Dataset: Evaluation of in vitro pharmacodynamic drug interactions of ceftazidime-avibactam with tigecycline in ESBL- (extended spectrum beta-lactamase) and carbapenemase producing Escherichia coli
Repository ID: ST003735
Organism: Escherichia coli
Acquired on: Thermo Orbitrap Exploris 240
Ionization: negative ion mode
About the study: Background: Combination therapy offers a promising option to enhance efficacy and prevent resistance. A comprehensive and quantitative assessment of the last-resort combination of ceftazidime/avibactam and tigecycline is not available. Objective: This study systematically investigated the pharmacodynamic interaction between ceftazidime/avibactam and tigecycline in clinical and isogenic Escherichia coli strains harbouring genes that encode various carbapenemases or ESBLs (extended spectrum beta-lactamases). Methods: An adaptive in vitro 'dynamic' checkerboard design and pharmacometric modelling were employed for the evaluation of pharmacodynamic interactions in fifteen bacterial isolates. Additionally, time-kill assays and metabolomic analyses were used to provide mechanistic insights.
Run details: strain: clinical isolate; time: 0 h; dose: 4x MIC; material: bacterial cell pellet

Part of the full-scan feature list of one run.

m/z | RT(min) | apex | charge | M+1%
159.0678 | 0.01 | 2.3e5 | - | -
116.0256 | 0.01 | 1.2e5 | - | -
173.0835 | 0.01 | 1.2e5 | - | -
134.0725 | 0.01 | 1.1e5 | - | -
104.0256 | 0.01 | 1.0e5 | - | -
213.0897 | 0.01 | 1.0e5 | - | -
190.0737 | 0.01 | 7.4e4 | - | -
109.0408 | 0.02 | 7.2e5 | - | -
91.0302 | 0.02 | 6.4e5 | - | -
107.0364 | 0.02 | 5.8e5 | - | -
145.0521 | 0.02 | 4.5e5 | - | -
92.0255 | 0.02 | 4.2e5 | - | -
132.0569 | 0.02 | 3.7e5 | - | -
130.0412 | 0.02 | 3.3e5 | - | -
120.0568 | 0.02 | 3.0e5 | - | -
133.0521 | 0.02 | 2.6e5 | - | -
131.0365 | 0.02 | 2.6e5 | - | -
163.0628 | 0.02 | 2.5e5 | - | -
118.0412 | 0.02 | 2.4e5 | - | -
105.0459 | 0.02 | 2.0e5 | - | -
123.0565 | 0.02 | 2.0e5 | - | -
148.0518 | 0.02 | 1.8e5 | - | -
122.0361 | 0.02 | 1.8e5 | - | -
136.0518 | 0.02 | 1.6e5 | - | -
147.0678 | 0.02 | 1.6e5 | - | -
134.0361 | 0.02 | 1.5e5 | - | -
144.0569 | 0.02 | 1.3e5 | - | -
138.0674 | 0.02 | 1.2e5 | - | -
96.0568 | 0.02 | 1.2e5 | - | -
108.0204 | 0.02 | 1.1e5 | - | -
161.0835 | 0.02 | 1.0e5 | - | -
146.0725 | 0.02 | 8.9e4 | - | -
149.0470 | 0.02 | 7.9e4 | - | -
90.0098 | 0.02 | 2.1e5 | - | -
61.0181 | 0.05 | 2.1e6 | - | -
116.0256 | 0.09 | 1.2e5 | - | -
149.0471 | 0.09 | 8.5e4 | - | -
66.0098 | 0.10 | 2.3e5 | - | -
90.0099 | 0.10 | 1.7e5 | - | -
83.0252 | 0.14 | 1.4e6 | - | -
107.0445 | 0.14 | 3.2e5 | - | -
65.0146 | 0.18 | 2.0e6 | - | -
83.0252 | 0.18 | 1.3e6 | - | -
145.0522 | 0.18 | 3.9e5 | - | -
90.0099 | 0.18 | 1.5e5 | - | -
104.0256 | 0.18 | 9.6e4 | - | -
213.0897 | 0.19 | 1.3e5 | - | -
61.0183 | 0.20 | 2.0e6 | - | -
65.0146 | 0.21 | 1.8e6 | - | -
167.8370 | 0.21 | 6.4e5 | - | -
184.0632 | 0.23 | 8.7e4 | - | -
212.0944 | 0.24 | 1.1e5 | - | -
171.0679 | 0.32 | 3.7e5 | - | -
157.0522 | 0.32 | 3.1e5 | - | -
186.0788 | 0.32 | 2.6e5 | - | -
159.0679 | 0.32 | 2.5e5 | - | -
213.0897 | 0.32 | 1.8e5 | - | -
225.0897 | 0.32 | 1.5e5 | - | -
172.0631 | 0.32 | 1.5e5 | - | -
212.0944 | 0.32 | 1.2e5 | - | -
210.0788 | 0.32 | 1.2e5 | - | -
185.0836 | 0.32 | 1.1e5 | - | -
175.0628 | 0.32 | 1.1e5 | - | -
237.0897 | 0.32 | 9.9e4 | - | -
183.0679 | 0.32 | 9.6e4 | - | -
187.0628 | 0.32 | 9.0e4 | - | -
239.1053 | 0.32 | 8.9e4 | - | -
190.0737 | 0.32 | 7.4e4 | - | -
109.0409 | 0.33 | 8.9e5 | 1 | 5
91.0303 | 0.33 | 8.0e5 | 1 | 5
107.0365 | 0.33 | 7.1e5 | - | -
145.0522 | 0.33 | 5.4e5 | - | -
132.0569 | 0.33 | 4.7e5 | - | -
130.0413 | 0.33 | 3.3e5 | - | -
118.0413 | 0.33 | 2.9e5 | - | -
131.0365 | 0.33 | 2.6e5 | - | -
133.0522 | 0.33 | 2.5e5 | - | -
148.0519 | 0.33 | 2.0e5 | - | -
122.0362 | 0.33 | 2.0e5 | - | -
105.0460 | 0.33 | 1.9e5 | - | -
147.0679 | 0.33 | 1.8e5 | - | -
90.0099 | 0.33 | 1.7e5 | - | -
150.0675 | 0.33 | 1.5e5 | - | -
144.0569 | 0.33 | 1.5e5 | - | -
138.0675 | 0.33 | 1.5e5 | - | -
116.0256 | 0.33 | 1.5e5 | - | -
107.0252 | 0.33 | 1.3e5 | - | -
146.0726 | 0.33 | 1.0e5 | - | -
108.0205 | 0.33 | 9.2e4 | - | -
107.0381 | 0.33 | 9.0e4 | - | -
61.0181 | 0.36 | 2.0e6 | - | -
121.0296 | 0.36 | 7.7e4 | - | -
109.0408 | 0.38 | 7.4e5 | - | -
124.0518 | 0.38 | 4.0e5 | - | -
133.0522 | 0.38 | 3.1e5 | - | -
65.9986 | 0.38 | 1.9e5 | - | -
110.0361 | 0.38 | 1.6e5 | - | -
123.0566 | 0.38 | 1.5e5 | - | -
136.0518 | 0.38 | 1.5e5 | - | -
134.0726 | 0.38 | 1.1e5 | - | -
101.0609 | 0.41 | 7.3e5 | - | -
91.0302 | 0.42 | 8.2e5 | - | -
145.0522 | 0.42 | 6.2e5 | 1 | 8
130.0412 | 0.42 | 4.0e5 | - | -
105.0459 | 0.42 | 2.5e5 | - | -
116.0256 | 0.42 | 1.5e5 | - | -
79.0302 | 0.42 | 1.4e5 | - | -
108.0568 | 0.42 | 9.8e4 | - | -
121.0409 | 0.42 | 7.4e4 | - | -
61.0182 | 0.43 | 2.1e6 | - | -
155.0019 | 0.45 | 8.7e5 | - | -
107.0364 | 0.45 | 6.0e5 | - | -
107.0445 | 0.45 | 3.5e5 | - | -
118.0412 | 0.45 | 3.3e5 | - | -
120.0569 | 0.45 | 2.9e5 | - | -
131.0365 | 0.45 | 2.7e5 | - | -
82.0299 | 0.45 | 2.0e5 | - | -
148.0518 | 0.45 | 2.0e5 | - | -
147.0678 | 0.45 | 1.7e5 | - | -
150.0674 | 0.45 | 1.4e5 | - | -
134.0362 | 0.45 | 1.4e5 | - | -
96.0568 | 0.45 | 1.2e5 | - | -
138.0674 | 0.45 | 1.2e5 | - | -
149.0471 | 0.45 | 8.0e4 | - | -
81.0459 | 0.46 | 8.1e4 | - | -
66.0098 | 0.48 | 2.1e5 | - | -
90.0099 | 0.48 | 2.0e5 | - | -
69.0095 | 0.48 | 8.1e4 | - | -
61.0183 | 0.51 | 2.0e6 | - | -
155.0020 | 0.51 | 8.6e5 | - | -
144.0569 | 0.51 | 1.4e5 | - | -
146.0726 | 0.51 | 9.4e4 | - | -
83.0252 | 0.55 | 1.6e6 | - | -
169.8338 | 0.55 | 5.2e5 | - | -
92.0255 | 0.55 | 3.5e5 | - | -
67.0303 | 0.55 | 2.8e5 | - | -
90.0099 | 0.55 | 2.5e5 | - | -
131.0365 | 0.55 | 2.5e5 | - | -
66.0099 | 0.55 | 2.0e5 | - | -
108.0205 | 0.55 | 1.3e5 | - | -
104.0256 | 0.55 | 1.3e5 | - | -
79.0303 | 0.55 | 1.1e5 | - | -
210.0788 | 0.58 | 1.1e5 | - | -
183.0679 | 0.58 | 1.0e5 | - | -
187.0628 | 0.58 | 8.3e4 | - | -
202.0737 | 0.58 | 7.4e4 | - | -
141.0171 | 0.59 | 5.8e5 | - | -
730.5395 | 0.59 | 8.1e4 | - | -
173.0835 | 0.66 | 2.0e5 | - | -
673.5116 | 0.66 | 1.4e5 | 1 | 53
683.5406 | 0.67 | 6.4e5 | 1 | 59
726.5585 | 0.67 | 1.2e5 | - | -
697.5562 | 0.68 | 2.1e6 | 1 | 50
623.5733 | 0.68 | 1.7e6 | 1 | 41
165.0411 | 0.68 | 1.5e6 | - | -
155.0019 | 0.68 | 9.0e5 | - | -
489.2780 | 0.68 | 6.4e5 | 1 | 27
70.8380 | 0.68 | 6.1e5 | - | -
569.4726 | 0.68 | 5.0e5 | 1 | 49
581.5267 | 0.68 | 3.5e5 | 1 | 39
653.5356 | 0.68 | 3.1e5 | - | -
651.5204 | 0.68 | 2.4e5 | 1 | 50
727.5660 | 0.68 | 2.3e5 | 1 | 66
70.9495 | 0.68 | 2.2e5 | - | -
519.5149 | 0.68 | 2.0e5 | - | -
609.5215 | 0.68 | 1.9e5 | - | -
609.5583 | 0.68 | 1.8e5 | 1 | 43
91.0222 | 0.68 | 1.7e5 | - | -
485.0691 | 0.68 | 1.2e5 | - | -
661.4389 | 0.68 | 1.1e5 | - | -
679.5516 | 0.68 | 9.3e4 | - | -
121.0297 | 0.68 | 8.7e4 | - | -
493.4993 | 0.69 | 1.7e6 | 1 | 31
491.4837 | 0.69 | 1.3e6 | 1 | 37
313.0787 | 0.69 | 1.2e6 | - | -
535.5461 | 0.69 | 1.1e6 | 1 | 37
465.4680 | 0.69 | 1.1e6 | 1 | 34
567.5109 | 0.69 | 8.0e5 | 1 | 43
507.5148 | 0.69 | 7.2e5 | 1 | 36
533.5304 | 0.69 | 6.1e5 | 1 | 40
577.5932 | 0.69 | 6.0e5 | 1 | 47
393.3745 | 0.69 | 5.5e5 | 1 | 27
625.5048 | 0.69 | 5.2e5 | 1 | 55
366.3384 | 0.69 | 5.2e5 | 1 | 29
435.4212 | 0.69 | 3.9e5 | 1 | 44
471.4423 | 0.69 | 3.0e5 | - | -
571.4974 | 0.69 | 3.0e5 | - | -
443.2479 | 0.69 | 2.9e5 | - | -
507.4787 | 0.69 | 2.7e5 | - | -
539.4797 | 0.69 | 2.7e5 | - | -
463.4528 | 0.69 | 2.5e5 | - | -
598.5163 | 0.69 | 2.2e5 | - | -
651.6053 | 0.69 | 2.2e5 | 1 | 44
705.5976 | 0.69 | 2.2e5 | - | -
701.5302 | 0.69 | 2.2e5 | 1 | 53
351.2333 | 0.69 | 2.1e5 | - | -
527.4687 | 0.69 | 2.1e5 | - | -
477.4679 | 0.69 | 2.0e5 | - | -
338.3069 | 0.69 | 2.0e5 | - | -
395.2633 | 0.69 | 2.0e5 | - | -
